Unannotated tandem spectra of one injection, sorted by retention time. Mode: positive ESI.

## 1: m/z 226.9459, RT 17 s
1) peak 95.0762 I=57
2) peak 95.0824 I=100
3) peak 95.0886 I=87
4) peak 97.9650 I=67
5) peak 97.9713 I=65
6) peak 100.9162 I=50
7) peak 100.9226 I=65
8) peak 100.9289 I=65
9) peak 102.1256 I=85
10) peak 102.1320 I=98
11) peak 102.1384 I=54
12) peak 109.1018 I=59
13) peak 109.1084 I=43
14) peak 109.9992 I=43
15) peak 110.0058 I=59
16) peak 120.0503 I=50
17) peak 123.0753 I=57
18) peak 123.0823 I=76
19) peak 123.0894 I=48
20) peak 133.0563 I=57
21) peak 133.0636 I=72
22) peak 154.0044 I=52

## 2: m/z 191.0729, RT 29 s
1) peak 95.0019 I=47
2) peak 95.0081 I=80
3) peak 95.0143 I=53
4) peak 98.9797 I=57
5) peak 98.9860 I=100
6) peak 98.9923 I=67
7) peak 100.0758 I=40
8) peak 100.0821 I=67
9) peak 100.0885 I=43
10) peak 101.9331 I=73
11) peak 101.9396 I=87
12) peak 101.9460 I=43
13) peak 110.0658 I=33
14) peak 110.0724 I=30
15) peak 186.9698 I=53
16) peak 186.9785 I=60
17) peak 186.9872 I=30

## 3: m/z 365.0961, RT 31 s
1) peak 96.9243 I=30
2) peak 100.0186 I=31
3) peak 112.8955 I=29
4) peak 114.0863 I=33
5) peak 114.0930 I=85
6) peak 114.0998 I=100
7) peak 114.1066 I=53
8) peak 122.0698 I=37
9) peak 122.0768 I=37
10) peak 130.0769 I=30
11) peak 139.0938 I=30
12) peak 140.0843 I=35
13) peak 140.0918 I=41
14) peak 157.0535 I=36
15) peak 180.8890 I=34
16) peak 180.8976 I=40
17) peak 185.1592 I=63
18) peak 185.1678 I=84
19) peak 185.1765 I=58
20) peak 196.8761 I=31
21) peak 203.0367 I=30
22) peak 203.0457 I=35

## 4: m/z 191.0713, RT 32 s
1) peak 96.0509 I=34
2) peak 96.0572 I=27
3) peak 98.9797 I=32
4) peak 98.9860 I=27
5) peak 100.0631 I=44
6) peak 100.0694 I=55
7) peak 100.0758 I=40
8) peak 107.0419 I=65
9) peak 110.0591 I=100
10) peak 111.0340 I=34
11) peak 112.0737 I=82
12) peak 120.0573 I=40
13) peak 145.0740 I=53

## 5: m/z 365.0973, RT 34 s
1) peak 97.0244 I=42
2) peak 97.0306 I=38
3) peak 114.0795 I=39
4) peak 115.0447 I=30
5) peak 134.0177 I=46
6) peak 144.0584 I=46
7) peak 145.1276 I=42
8) peak 171.0580 I=30
9) peak 174.1368 I=41
10) peak 176.0951 I=42
11) peak 180.9146 I=35
12) peak 181.0941 I=31
13) peak 185.1851 I=31
14) peak 197.1167 I=46
15) peak 200.9606 I=37
16) peak 203.0457 I=100
17) peak 203.0910 I=65
18) peak 213.9950 I=45
19) peak 228.1290 I=54
20) peak 270.2069 I=32

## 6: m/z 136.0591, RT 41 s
1) peak 125.0986 I=100

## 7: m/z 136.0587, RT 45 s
1) peak 110.0191 I=48
2) peak 110.0258 I=100
3) peak 110.0325 I=89
4) peak 110.0391 I=37

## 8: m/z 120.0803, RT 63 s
1) peak 117.5514 I=69
2) peak 117.5583 I=100

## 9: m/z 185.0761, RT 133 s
1) peak 95.0391 I=30
2) peak 95.0452 I=76
3) peak 95.0514 I=81
4) peak 95.0576 I=48
5) peak 96.0509 I=29
6) peak 96.0572 I=42
7) peak 96.0634 I=28
8) peak 97.0619 I=29
9) peak 97.0682 I=24
10) peak 107.0484 I=71
11) peak 108.0562 I=39
12) peak 109.0288 I=81
13) peak 109.0620 I=43
14) peak 111.0474 I=39
15) peak 123.0400 I=100
16) peak 124.0495 I=54
17) peak 125.0631 I=19
18) peak 126.0594 I=20
19) peak 136.0472 I=29
20) peak 153.0522 I=47
21) peak 154.0674 I=21
22) peak 167.0613 I=21

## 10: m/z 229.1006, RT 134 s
1) peak 97.0556 I=54
2) peak 97.0619 I=75
3) peak 97.0682 I=54
4) peak 105.0276 I=36
5) peak 105.0732 I=100
6) peak 108.0165 I=37
7) peak 109.0620 I=84
8) peak 111.0340 I=51
9) peak 111.0809 I=64
10) peak 122.0347 I=45
11) peak 123.0400 I=46
12) peak 125.0631 I=31
13) peak 128.9638 I=40
14) peak 150.0344 I=34
15) peak 153.0600 I=54
16) peak 154.0516 I=65
17) peak 167.0695 I=38

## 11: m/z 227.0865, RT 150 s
1) peak 95.0390 I=34
2) peak 95.0452 I=49
3) peak 95.0514 I=36
4) peak 102.1320 I=18
5) peak 103.0519 I=60
6) peak 104.0536 I=27
7) peak 105.0667 I=36
8) peak 107.0484 I=63
9) peak 109.0354 I=31
10) peak 111.0407 I=61
11) peak 112.0468 I=29
12) peak 121.0614 I=28
13) peak 125.0133 I=31
14) peak 125.0631 I=28
15) peak 139.0339 I=100
16) peak 149.1101 I=18
17) peak 177.0487 I=18

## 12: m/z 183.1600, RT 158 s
1) peak 95.0390 I=14
2) peak 96.0509 I=14
3) peak 97.0556 I=14
4) peak 97.0619 I=15
5) peak 102.1192 I=13
6) peak 102.1256 I=19
7) peak 102.1320 I=17
8) peak 106.0324 I=14
9) peak 107.0419 I=24
10) peak 107.0484 I=32
11) peak 107.0550 I=19
12) peak 109.0222 I=19
13) peak 109.0288 I=19
14) peak 109.0487 I=37
15) peak 109.0553 I=81
16) peak 109.0620 I=100
17) peak 109.0686 I=82
18) peak 109.0752 I=61
19) peak 109.0819 I=42
20) peak 109.0885 I=17
21) peak 123.0471 I=17
22) peak 146.0548 I=16

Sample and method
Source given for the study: Fungi
MS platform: micrOTOF
Preparation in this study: Crude extracts of fungal pure cultures analysed by UPLC-HR-ESI-MS/MS on a micrOTOF instrument.
Setting: root endosphere of plants, Europe
Material: crude extract of pure culture
Method: UPLC-HR-ESI-MS/MS micrOTOF
Data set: Metabolomics-based chemotaxonomy of root endophytic fungi - UPLC-HR-ESI-MS/MS dataset
Tags: Endophytes, Fungi
